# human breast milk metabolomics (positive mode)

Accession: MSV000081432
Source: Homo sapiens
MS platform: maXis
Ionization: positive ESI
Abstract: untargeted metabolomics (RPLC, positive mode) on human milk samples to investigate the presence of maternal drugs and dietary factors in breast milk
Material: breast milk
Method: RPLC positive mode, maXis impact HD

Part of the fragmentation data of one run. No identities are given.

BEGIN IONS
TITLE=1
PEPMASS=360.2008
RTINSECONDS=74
81.0689 77
84.0803 167
85.0276 257
91.0404 215
95.0835 128
97.0294 139
102.0910 999
103.0940 148
109.0256 124
123.1170 490
127.0379 187
128.1078 223
145.0502 285
163.0588 97
165.1139 95
191.0182 80
240.1283 105
360.1995 240
END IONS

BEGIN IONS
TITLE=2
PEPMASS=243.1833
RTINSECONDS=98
81.0713 46
82.0686 30
84.0816 114
95.0881 58
102.0914 999
123.1166 325
124.1192 57
128.1072 148
184.1671 42
END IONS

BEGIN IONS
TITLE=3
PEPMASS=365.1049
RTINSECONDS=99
107.0489 108
185.0489 98
232.9325 122
249.9492 115
251.9204 93
262.8587 122
273.1219 95
276.9328 93
286.8347 93
288.0652 100
293.1684 110
305.0800 101
318.9707 112
319.1554 98
321.9742 95
339.2235 100
339.9275 108
365.1038 999
END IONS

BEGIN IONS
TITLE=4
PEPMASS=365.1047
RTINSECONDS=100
84.0820 107
95.0563 118
121.1019 96
167.9177 111
172.0619 121
181.1005 111
187.0227 129
187.0907 99
190.9716 104
202.9157 101
203.0472 104
204.0641 111
215.1346 94
281.0735 114
305.2996 97
307.2373 102
349.0963 97
365.1050 999
END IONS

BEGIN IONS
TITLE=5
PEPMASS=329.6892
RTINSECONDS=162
115.0876 86
127.0847 129
140.0791 201
155.0822 141
164.1548 91
169.1111 103
180.0744 115
181.1163 99
197.1034 999
198.1065 128
207.0897 114
214.1293 627
215.1395 187
216.1335 114
238.1615 93
252.1072 122
285.2010 267
312.2106 152
END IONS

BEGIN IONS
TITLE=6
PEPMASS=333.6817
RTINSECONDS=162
110.0714 999
111.0744 163
118.0866 165
122.0245 114
135.1138 118
150.0621 136
165.0770 215
179.0959 123
190.0583 126
195.0753 150
207.0869 722
224.1140 256
235.0845 298
252.1096 413
253.1111 147
270.1219 149
303.1891 122
314.8795 150
END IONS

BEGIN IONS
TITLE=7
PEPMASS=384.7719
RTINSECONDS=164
51.9302 178
95.0892 215
102.0917 999
102.1154 158
110.0729 185
110.0978 163
123.1167 303
123.1360 155
124.1183 180
128.1046 501
162.0806 155
166.1577 175
202.1079 821
247.0224 163
283.0831 183
322.2060 220
324.2159 168
349.1295 180
END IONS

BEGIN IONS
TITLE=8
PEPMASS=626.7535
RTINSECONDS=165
129.1012 224
130.0862 293
136.0766 450
147.1135 371
157.0603 231
199.0719 229
222.0867 183
231.0983 330
238.0825 215
240.0976 261
250.0842 249
268.0933 661
286.1031 999
310.1762 483
413.2007 191
439.2150 220
540.2654 272
577.7645 233
END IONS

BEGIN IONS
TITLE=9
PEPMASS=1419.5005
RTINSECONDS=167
450.4666 66
540.2701 135
541.2648 83
653.3561 75
740.3727 82
1205.5448 87
1215.4762 77
1223.5400 199
1224.5457 102
1286.4723 181
1287.4784 93
1291.5125 78
1303.5077 181
1321.5176 393
1322.5211 278
1323.5265 95
1324.5446 131
1419.4978 999
END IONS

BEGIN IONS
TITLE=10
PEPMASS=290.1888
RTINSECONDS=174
78.9972 110
81.0695 136
95.0835 105
99.0414 131
102.0916 362
113.0586 120
122.8781 131
123.1144 348
129.0736 113
145.0508 402
184.1700 113
191.1062 133
193.1424 118
202.1062 999
203.1086 386
209.0235 126
228.1271 129
274.0032 126
END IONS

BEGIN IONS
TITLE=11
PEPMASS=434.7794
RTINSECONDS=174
84.0827 142
102.0915 804
103.0932 148
110.0937 158
145.0480 660
193.1341 166
202.1092 999
203.1084 280
209.0638 146
228.1167 244
229.1446 169
231.1129 144
248.1580 140
273.1483 140
284.1809 183
334.3288 165
365.1046 140
421.1356 160
END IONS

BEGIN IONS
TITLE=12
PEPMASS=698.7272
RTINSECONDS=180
112.0880 462
115.0877 390
129.1029 742
136.0762 338
157.1060 366
158.1094 326
217.0822 346
226.1584 762
235.0883 375
332.1384 482
372.1880 370
396.1798 326
401.7744 390
431.2963 341
579.0161 338
626.3637 502
696.4086 326
698.7280 999
END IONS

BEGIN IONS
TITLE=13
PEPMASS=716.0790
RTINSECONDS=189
84.0836 273
102.0544 688
129.1012 999
136.0787 482
199.0719 302
208.0716 326
240.1024 277
268.0929 472
269.1219 307
276.1559 296
337.1146 286
387.1969 394
500.2802 372
501.2834 339
601.3269 322
629.3227 810
630.3292 303
688.3560 307
END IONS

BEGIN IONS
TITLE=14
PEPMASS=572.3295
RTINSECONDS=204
110.0713 418
183.1499 999
184.1526 120
205.1183 132
211.1437 631
212.1474 105
252.1098 373
265.1286 103
282.1811 307
308.1842 210
334.1862 112
365.2060 335
365.7084 208
379.1717 128
413.7302 114
448.2297 120
478.3014 133
519.2664 159
END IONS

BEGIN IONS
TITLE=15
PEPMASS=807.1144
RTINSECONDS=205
112.0864 266
129.1009 233
136.0752 999
183.1476 225
201.1232 332
213.0866 250
215.1407 227
226.1269 202
254.1624 285
284.1250 252
356.1331 219
482.2679 310
582.3416 384
610.3309 613
611.3364 237
744.2737 237
745.4070 328
773.3923 225
END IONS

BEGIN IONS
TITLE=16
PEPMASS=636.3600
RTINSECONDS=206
86.0970 374
110.0704 999
180.1126 303
183.1484 407
205.1165 575
208.1100 509
211.1423 473
252.1100 558
294.1829 404
322.1803 308
339.2014 310
363.2061 508
393.2159 326
420.2272 915
420.7327 708
448.2288 485
560.3499 314
588.3495 409
END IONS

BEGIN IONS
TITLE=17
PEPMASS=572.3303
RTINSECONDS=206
110.0715 375
183.1508 999
184.1548 348
211.1419 456
212.1548 217
252.1128 276
280.2058 175
298.1850 202
308.1830 368
308.6924 219
365.2053 318
377.2271 197
379.1788 188
413.7377 177
421.2300 228
456.2870 237
478.2842 208
545.2766 182
END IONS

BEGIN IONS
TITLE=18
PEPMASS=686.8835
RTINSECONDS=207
110.0704 317
119.0817 999
183.1489 726
195.0778 508
202.1194 172
205.1187 175
211.1440 777
230.1139 794
252.1092 455
282.1809 457
308.1817 191
365.2037 321
413.7321 231
448.2319 163
456.2753 165
519.2642 167
572.3278 183
615.3647 186
END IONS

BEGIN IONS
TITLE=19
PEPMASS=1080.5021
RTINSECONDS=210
133.0609 999
157.1075 326
172.0698 294
183.1498 388
264.0990 323
431.2952 256
715.7192 268
787.7452 290
820.4351 347
848.8052 273
857.8042 268
890.8002 321
1055.4987 330
1055.7556 368
1056.0024 533
1056.2560 694
1056.5043 279
1080.5016 957
END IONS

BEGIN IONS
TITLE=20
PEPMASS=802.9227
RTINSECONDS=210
116.0691 129
129.0619 124
183.1483 289
226.1189 631
227.0603 119
227.1207 229
244.1301 125
248.1265 163
257.1191 137
322.1781 145
345.1757 999
346.1785 224
356.2166 136
377.2166 156
436.2531 189
511.2492 120
555.3088 174
581.2843 176
END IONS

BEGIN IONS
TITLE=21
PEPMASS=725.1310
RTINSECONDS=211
84.0447 64
129.1043 40
157.1059 108
183.1091 73
183.1486 211
211.1421 63
225.0980 73
226.1553 65
229.1538 999
230.1608 163
231.1584 40
242.1525 45
281.1259 39
469.9438 41
556.2631 44
571.2227 49
662.2488 40
684.3452 40
END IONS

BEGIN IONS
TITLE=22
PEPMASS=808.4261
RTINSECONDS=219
110.0705 724
136.0744 999
169.1335 414
183.1467 526
211.1405 529
230.1117 417
252.1045 823
280.1639 669
282.1772 432
298.1731 493
365.2016 516
427.7060 406
448.2245 695
450.2025 387
578.2599 390
691.3483 779
692.3480 467
729.3950 561
END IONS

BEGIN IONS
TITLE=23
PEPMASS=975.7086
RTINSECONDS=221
84.0428 155
101.0688 349
136.0734 171
165.0525 246
182.0771 417
201.1204 800
202.1204 169
204.0844 173
213.0858 172
229.1133 658
243.1031 202
246.1430 219
253.1141 180
264.1303 222
285.1478 169
357.1698 999
358.1719 174
520.2316 280
END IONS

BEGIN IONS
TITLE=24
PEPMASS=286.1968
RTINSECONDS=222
83.0720 59
85.0270 109
101.1239 64
127.1079 98
133.0309 155
134.0280 60
135.0386 124
137.0806 62
137.9712 67
144.1046 71
149.0197 95
150.0243 61
163.0358 999
164.0382 90
165.0909 79
184.1689 278
185.1693 88
227.1262 64
END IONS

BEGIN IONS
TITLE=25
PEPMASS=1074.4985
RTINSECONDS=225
86.0947 49
110.0711 32
138.0527 89
144.0626 37
183.1458 192
186.0743 52
189.1198 78
204.0832 156
211.1402 204
244.0844 76
284.1562 38
286.1711 999
287.1754 189
310.2046 40
366.1321 59
385.2342 83
428.7235 51
821.8163 41
END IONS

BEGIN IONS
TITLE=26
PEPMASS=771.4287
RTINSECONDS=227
136.0726 175
183.1434 162
197.1629 203
233.1236 211
260.1145 197
263.1334 999
264.1413 182
268.1243 167
268.1576 169
444.2266 273
475.2882 209
475.7941 184
484.7763 187
584.8199 238
626.8602 184
640.3723 209
753.4177 221
771.4382 300
END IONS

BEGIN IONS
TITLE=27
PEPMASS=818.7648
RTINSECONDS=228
115.0835 194
136.0724 155
169.1295 539
171.1446 822
197.1236 245
198.1194 250
199.1395 999
200.1435 195
211.1379 323
226.1130 742
227.0975 184
283.1206 151
310.2013 157
311.2030 119
312.2197 390
340.1778 140
452.2036 158
740.4119 126
END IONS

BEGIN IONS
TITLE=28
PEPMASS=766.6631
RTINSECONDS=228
101.0684 356
129.0995 331
147.1092 379
169.0930 496
169.1278 503
197.1266 317
198.1195 640
199.1065 359
226.1142 999
227.0975 582
248.1539 268
268.1579 706
313.1789 325
339.2377 276
340.1761 386
367.2242 443
368.2214 305
679.4009 445
END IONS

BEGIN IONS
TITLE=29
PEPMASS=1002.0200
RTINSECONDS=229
101.0683 296
136.0709 388
138.0516 421
144.0620 238
168.0605 391
182.0777 404
197.1280 243
201.1200 271
204.0826 702
205.1134 235
213.0772 271
229.1134 322
242.1419 250
253.1157 235
274.0855 307
292.0964 266
357.1680 999
520.2245 268
END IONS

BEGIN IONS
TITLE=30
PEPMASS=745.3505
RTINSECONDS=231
129.0981 135
130.0499 87
136.0740 129
175.0669 139
183.1446 778
189.1188 222
203.0586 99
211.1388 289
212.1451 154
227.0960 102
260.0895 113
284.1509 157
286.1701 999
286.2158 93
287.1708 283
329.0974 94
347.1044 123
668.2453 142
END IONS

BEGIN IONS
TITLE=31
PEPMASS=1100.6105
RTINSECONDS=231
126.0506 340
129.0980 167
136.0728 202
138.0506 999
144.0611 162
168.0612 751
183.1436 323
186.0738 455
197.1274 195
204.0821 893
205.0879 189
213.1545 249
274.0919 221
310.2000 374
366.1313 640
414.2189 364
453.2275 224
888.9712 298
END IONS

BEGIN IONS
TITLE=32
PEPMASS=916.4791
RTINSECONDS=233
183.1427 80
198.1163 105
211.1382 41
226.1108 463
227.1139 47
230.1048 66
231.0900 50
248.1147 63
327.1536 64
328.1392 74
345.1640 999
346.1659 183
379.1853 50
436.2378 96
555.2919 82
598.2786 57
697.3457 92
780.3945 94
END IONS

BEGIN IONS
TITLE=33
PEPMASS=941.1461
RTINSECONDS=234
129.0961 224
169.0920 797
169.1287 236
198.1180 284
200.0959 450
226.1091 413
240.1640 351
268.1560 999
333.0519 208
339.2254 309
367.2229 388
368.1731 470
381.2377 230
467.2429 281
480.3016 415
566.3084 305
600.2437 249
937.9457 297
END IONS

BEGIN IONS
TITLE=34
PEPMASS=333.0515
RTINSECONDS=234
87.0428 130
93.0806 126
145.0451 108
150.0553 106
155.0836 106
156.0059 181
161.1297 108
179.0478 130
201.0859 118
229.0901 122
234.0236 112
247.9860 140
258.0085 110
260.1105 104
264.9869 106
294.0399 124
313.1881 116
333.0493 999
END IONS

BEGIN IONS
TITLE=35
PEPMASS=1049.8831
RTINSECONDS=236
136.0724 345
138.0506 335
183.1444 267
186.0721 245
197.1248 276
230.1113 401
280.1551 303
438.2243 999
439.2228 272
448.2164 291
485.2220 228
522.7862 229
523.2844 220
711.3895 229
744.4103 232
763.3932 248
1044.5629 481
1045.5627 252
END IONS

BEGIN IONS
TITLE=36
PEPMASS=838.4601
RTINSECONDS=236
169.1292 602
171.1432 422
197.1240 400
198.1214 340
199.1400 987
226.1146 999
244.1613 766
312.2194 338
340.1718 227
409.2702 234
469.2652 280
584.7977 245
655.3816 242
682.3528 340
682.8549 302
687.3634 737
687.8651 523
688.3694 245
END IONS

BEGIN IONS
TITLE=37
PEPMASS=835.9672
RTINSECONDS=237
120.0758 336
129.0987 926
159.0853 357
169.1279 375
171.1444 577
185.1242 450
199.1399 500
211.1410 381
226.1120 687
244.1587 807
312.2247 271
323.1636 999
324.1663 297
469.2670 471
471.2736 256
687.3660 699
687.8701 945
688.3688 248
END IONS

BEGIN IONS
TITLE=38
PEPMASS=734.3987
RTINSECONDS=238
101.0662 300
115.0860 826
129.1026 299
136.0745 567
169.0954 343
169.1317 438
183.1491 285
185.1261 378
197.1316 392
198.1206 470
226.1162 999
227.1014 500
268.1621 642
283.1274 262
340.1823 405
367.2238 269
580.3405 282
679.4066 360
END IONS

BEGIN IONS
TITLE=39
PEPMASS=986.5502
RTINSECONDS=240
143.1189 236
226.1191 405
244.1641 586
297.1537 336
351.1996 726
352.2038 220
367.2360 244
379.1973 710
380.1971 236
396.2216 289
450.2747 285
478.2639 999
479.2677 259
495.2920 226
591.3520 611
608.3745 501
977.5484 296
986.5495 365
END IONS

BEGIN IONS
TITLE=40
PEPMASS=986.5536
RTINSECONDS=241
126.0562 240
136.0779 213
138.0544 201
204.0862 340
226.1213 276
244.1647 474
261.0926 243
268.1653 196
351.2013 549
352.2020 205
378.2108 250
379.1937 603
450.2755 376
478.2675 999
590.3763 262
591.3497 283
608.3713 340
821.4793 262
END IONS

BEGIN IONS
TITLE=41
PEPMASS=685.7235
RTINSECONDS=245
104.0541 308
129.1027 268
169.1337 295
197.1317 329
198.1259 237
201.1073 219
217.1354 653
226.1213 814
226.1575 199
242.1901 226
244.1682 999
245.1305 514
328.1703 368
339.2082 422
441.2563 217
507.2277 278
582.3643 425
601.3099 195
END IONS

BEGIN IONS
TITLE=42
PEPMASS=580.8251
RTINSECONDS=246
86.0971 278
110.0707 406
116.0730 904
117.0775 269
138.0934 289
156.1061 331
180.0792 214
184.0764 353
201.1260 999
211.1474 273
229.1253 269
269.1969 234
297.1866 210
312.1660 225
365.1942 236
437.1834 212
448.2363 223
494.2411 212
END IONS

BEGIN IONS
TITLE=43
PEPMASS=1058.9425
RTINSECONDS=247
129.1019 420
157.1360 326
159.0929 494
186.0782 540
212.1343 330
226.1550 999
323.1690 775
324.1755 422
369.2551 307
400.2278 359
453.2448 316
784.4525 351
905.4885 380
996.8953 692
997.2382 754
997.5676 868
997.8929 326
998.2451 320
END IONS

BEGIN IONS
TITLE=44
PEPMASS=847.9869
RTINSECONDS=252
86.0965 478
110.0717 576
136.0747 311
159.0890 300
185.1657 546
213.1597 552
231.1720 362
327.1938 349
403.4651 351
511.7389 307
520.7535 398
521.2545 438
570.2875 718
570.7861 400
619.8166 999
620.3212 425
620.8229 362
676.3665 305
END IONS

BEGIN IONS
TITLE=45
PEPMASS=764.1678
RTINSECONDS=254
84.0431 401
120.0805 713
129.1022 962
133.0609 472
136.0773 359
185.0900 401
185.1286 640
198.1258 440
217.1337 999
226.1192 894
226.1571 420
244.0925 593
245.1287 414
484.7833 467
507.2275 624
508.2207 357
668.3911 469
753.4368 359
END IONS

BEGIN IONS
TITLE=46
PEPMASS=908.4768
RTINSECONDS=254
101.0694 303
136.0770 243
146.1008 303
169.0967 232
185.0942 390
217.1317 257
226.1530 553
268.1304 999
270.1371 220
286.1395 748
339.1996 199
339.2394 214
353.2140 274
381.2122 381
399.2225 383
507.2193 255
573.3239 524
574.3136 294
END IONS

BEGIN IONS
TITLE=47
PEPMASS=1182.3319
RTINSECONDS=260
96.0462 150
102.0570 178
138.0555 894
139.0586 126
144.0650 221
159.0905 160
168.0662 854
185.1286 234
186.0775 375
204.0874 735
205.0927 186
230.1124 125
274.0918 219
275.0937 133
366.1391 999
367.1442 277
395.2032 136
793.7560 147
END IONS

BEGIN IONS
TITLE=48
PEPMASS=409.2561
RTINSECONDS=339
91.0545 49
92.0665 58
96.9182 49
113.0353 56
131.0822 86
133.0630 68
161.0977 59
173.0593 52
186.0263 52
221.1147 51
239.0522 55
243.0241 49
271.1250 51
295.1219 57
295.1572 52
307.1047 59
369.1954 58
409.2535 999
END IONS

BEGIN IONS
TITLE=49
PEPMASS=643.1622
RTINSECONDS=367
293.2087 46
294.2139 30
295.2233 63
333.2037 999
333.2514 35
334.2078 204
335.1588 54
335.2198 427
336.2188 77
355.1838 143
448.8657 32
473.2097 39
510.1184 32
631.1469 34
643.1616 108
END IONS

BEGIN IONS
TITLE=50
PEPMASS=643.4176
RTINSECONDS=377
331.1912 46
333.2039 999
334.2070 251
335.2155 128
336.2265 50
337.2386 35
355.1872 37
413.8208 41
END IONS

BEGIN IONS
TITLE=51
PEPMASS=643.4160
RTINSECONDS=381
107.9723 61
133.1019 70
231.1006 62
236.9330 75
245.0020 66
277.1413 62
293.2157 66
309.0376 64
311.1308 60
313.1761 61
329.1872 79
333.2028 999
334.2068 230
335.2144 91
371.1426 113
441.8461 71
468.3045 62
547.8015 63
END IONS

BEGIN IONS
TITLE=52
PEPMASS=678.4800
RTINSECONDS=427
89.0601 157
133.0862 194
166.0656 85
184.0732 999
185.0748 121
218.9475 118
247.2085 123
270.8698 87
291.2289 211
339.2122 146
339.3050 92
341.1456 92
341.2066 85
347.1047 90
366.8433 99
492.9120 90
572.7476 87
661.4684 179
END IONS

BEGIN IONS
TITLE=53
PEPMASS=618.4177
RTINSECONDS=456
134.0852 183
163.1133 205
180.9745 219
193.1228 186
209.1152 268
247.2000 424
247.2472 197
287.9365 227
290.0094 227
291.2346 241
308.9430 178
323.2164 178
447.2694 370
455.9799 421
477.9866 266
480.6924 178
540.0045 999
558.0043 276
END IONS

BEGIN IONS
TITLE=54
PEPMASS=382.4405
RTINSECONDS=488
116.0670 77
127.0781 83
142.9988 77
144.9781 83
159.0030 98
184.0722 97
191.9232 93
212.2378 122
214.2569 402
215.2535 92
215.8934 83
233.1176 76
249.0919 93
290.9636 82
302.8175 86
311.8641 93
368.4404 76
382.4403 999
END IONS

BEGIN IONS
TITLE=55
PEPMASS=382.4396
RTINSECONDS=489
105.0692 111
141.9949 118
148.9862 100
166.0679 136
171.0280 100
185.0865 106
200.8536 117
203.0230 122
214.2519 364
218.1655 109
219.1738 129
232.0625 127
232.9142 117
252.0780 133
254.0196 106
267.1786 104
324.7873 117
382.4400 999
END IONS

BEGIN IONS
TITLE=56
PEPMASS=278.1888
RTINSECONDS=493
105.0734 128
115.0541 98
121.0279 87
139.9229 115
140.0687 100
144.0801 104
149.0241 999
150.0276 103
160.9689 101
191.0155 100
191.0868 95
192.0858 106
201.0489 188
204.0958 111
205.0990 101
206.0367 87
209.9028 109
262.1309 90
END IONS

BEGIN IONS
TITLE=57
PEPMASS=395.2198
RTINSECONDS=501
131.0010 358
143.0005 255
153.0203 374
158.9957 417
170.9949 430
173.0114 351
174.9907 999
176.9870 673
177.0040 488
184.9851 389
185.0118 517
187.0026 238
189.0056 944
191.0015 436
199.0247 326
203.0213 296
209.0838 273
313.1651 382
END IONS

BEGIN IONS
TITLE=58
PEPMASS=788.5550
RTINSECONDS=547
95.0874 31
109.1023 37
155.0177 30
184.0767 999
185.0789 152
186.0817 34
311.2969 30
337.2702 32
341.3091 51
354.3102 36
602.5182 42
603.5434 276
604.5518 72
605.5593 113
END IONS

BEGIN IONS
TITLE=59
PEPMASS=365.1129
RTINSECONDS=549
82.0705 113
94.0838 97
97.0316 83
101.0654 90
123.1163 101
125.0005 100
148.9288 79
168.9967 75
183.0674 87
184.0771 137
184.8922 101
197.0666 77
213.0472 87
236.2466 111
324.0454 90
349.2440 94
362.2613 80
365.1105 999
END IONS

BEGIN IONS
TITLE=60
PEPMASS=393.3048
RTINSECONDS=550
90.9765 46
107.0182 47
124.9274 47
131.0001 70
143.0113 67
148.0156 46
149.0267 999
150.0305 159
156.9872 49
158.9986 61
163.0370 51
187.0075 46
189.0119 46
199.0028 47
207.1410 46
263.2640 68
349.2408 100
393.3069 191
END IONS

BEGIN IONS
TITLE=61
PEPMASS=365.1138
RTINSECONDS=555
53.0838 113
81.0690 122
119.0895 87
134.0791 88
135.0869 90
149.0285 84
182.8959 90
184.0788 355
184.8896 132
191.1159 75
262.2622 87
273.1938 78
299.1445 82
303.2396 75
305.3271 75
319.2052 88
325.1783 81
365.1100 999
END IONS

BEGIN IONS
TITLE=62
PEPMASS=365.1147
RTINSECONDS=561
93.0749 62
97.9097 64
149.0291 105
153.0774 83
164.9983 59
171.0873 67
172.1003 61
184.8969 111
203.0597 60
204.1944 70
238.2140 64
262.2640 64
264.2814 58
284.2492 66
305.0865 111
320.1982 58
321.2912 65
365.1126 999
END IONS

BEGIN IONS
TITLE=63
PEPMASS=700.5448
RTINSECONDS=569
81.0694 93
83.0539 88
86.1032 99
121.1041 167
135.1807 89
155.0104 157
184.0790 687
263.2432 99
266.2933 127
279.2779 99
337.2822 999
338.2893 190
364.2713 211
366.1176 142
438.3013 103
559.5231 141
638.4777 95
639.4819 93
END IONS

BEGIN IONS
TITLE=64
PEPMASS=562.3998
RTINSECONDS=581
184.8883 135
251.0478 140
254.0993 114
283.2944 100
307.1083 533
308.1133 168
363.1725 999
363.2224 105
364.1741 464
365.1787 104
366.2461 99
419.2338 659
419.9945 115
420.2334 151
475.2966 165
504.3111 109
559.3766 127
560.4662 104
END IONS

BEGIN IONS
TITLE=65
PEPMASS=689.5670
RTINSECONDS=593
101.0576 205
109.0265 142
109.1039 124
141.0681 133
183.1688 209
193.1508 160
387.3704 133
417.2409 137
426.3900 126
427.4497 128
439.3829 248
462.3575 158
467.4038 227
489.3903 180
638.5918 144
686.5551 126
687.4233 135
689.5692 999
END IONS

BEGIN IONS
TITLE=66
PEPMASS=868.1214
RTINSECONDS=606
61.0614 190
87.0445 999
92.9443 172
108.0883 218
115.0736 170
117.0915 299
145.0848 276
160.1106 218
203.1272 550
233.1813 363
234.1807 170
261.1712 380
262.1881 157
292.2238 183
319.2144 193
349.2655 183
359.2124 213
400.2466 185
END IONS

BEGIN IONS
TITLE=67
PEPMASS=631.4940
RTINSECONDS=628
174.1462 118
222.9748 103
263.0875 101
275.2416 104
335.7220 96
342.2242 103
418.2476 452
419.2598 186
466.2933 116
474.3112 999
475.3134 274
476.3232 93
530.3743 726
531.3704 429
532.3739 108
586.4376 495
587.4348 501
629.5479 119
END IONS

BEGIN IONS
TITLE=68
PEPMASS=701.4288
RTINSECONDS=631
97.1042 52
158.9652 58
175.1024 52
184.0765 75
228.1454 66
246.1629 54
364.2662 101
379.1316 56
512.2531 58
569.3392 66
591.7461 67
645.3651 999
646.3701 452
647.2504 57
647.3711 174
648.3864 64
675.4368 55
686.4077 68
END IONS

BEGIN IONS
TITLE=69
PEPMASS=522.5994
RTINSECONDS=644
97.1009 99
104.9151 93
155.1100 84
158.9787 89
158.9987 88
172.0967 206
193.0827 89
215.1940 93
233.0310 93
235.0900 99
268.0132 101
269.3391 110
270.3177 195
271.1626 93
335.1890 97
507.4162 89
519.3246 135
522.5974 999
END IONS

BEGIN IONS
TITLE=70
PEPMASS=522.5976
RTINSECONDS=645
108.0553 127
153.0172 111
170.8519 111
172.1040 138
185.0115 142
203.0210 116
244.1386 118
270.3233 208
279.1512 127
294.1776 118
306.6668 133
311.2545 162
321.2693 129
331.2509 120
367.2212 155
460.2365 114
521.0913 125
522.5976 999
END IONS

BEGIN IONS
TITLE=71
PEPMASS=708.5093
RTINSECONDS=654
383.1416 58
439.2012 120
440.2044 41
495.2644 765
496.2667 205
497.2718 131
551.3270 999
552.3296 404
553.3370 58
554.3340 39
607.3893 951
608.3923 443
609.3925 98
610.3936 39
663.4514 673
664.4570 462
664.5639 41
665.4595 86
END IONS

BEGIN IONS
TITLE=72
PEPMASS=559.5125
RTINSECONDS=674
87.0438 51
133.0854 55
212.1324 48
306.1291 49
327.2523 50
330.0560 52
355.0816 44
355.1340 40
365.1131 48
414.8631 42
443.3377 43
467.3399 40
499.2458 41
506.1720 40
517.3738 43
556.3920 41
557.4222 93
559.5119 999
END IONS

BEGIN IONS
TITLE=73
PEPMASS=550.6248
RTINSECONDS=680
146.9843 99
152.1355 89
221.1002 96
225.2220 84
263.1202 74
273.0863 131
282.2715 96
285.2081 92
298.3424 126
322.0960 79
368.9140 72
409.3326 89
422.2178 84
435.1326 92
485.5084 74
487.0558 84
500.7373 79
550.6257 999
END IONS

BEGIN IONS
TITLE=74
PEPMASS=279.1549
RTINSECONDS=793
91.0563 305
106.0721 216
121.0296 218
123.1117 146
147.0852 136
149.0248 999
149.1222 169
155.0839 161
168.0876 151
174.8578 134
178.0855 171
193.1073 203
201.1241 146
204.0920 146
205.1003 156
219.0497 149
219.1091 330
279.1535 233
END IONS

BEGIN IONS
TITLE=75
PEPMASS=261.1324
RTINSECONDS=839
106.0625 76
108.0865 82
110.0984 77
121.0687 71
133.1003 73
147.0788 117
148.0496 70
161.0980 78
162.0992 75
165.1224 80
171.1070 68
179.1086 168
179.1404 98
189.0928 68
190.1109 70
203.0979 93
219.1250 71
261.1319 999
END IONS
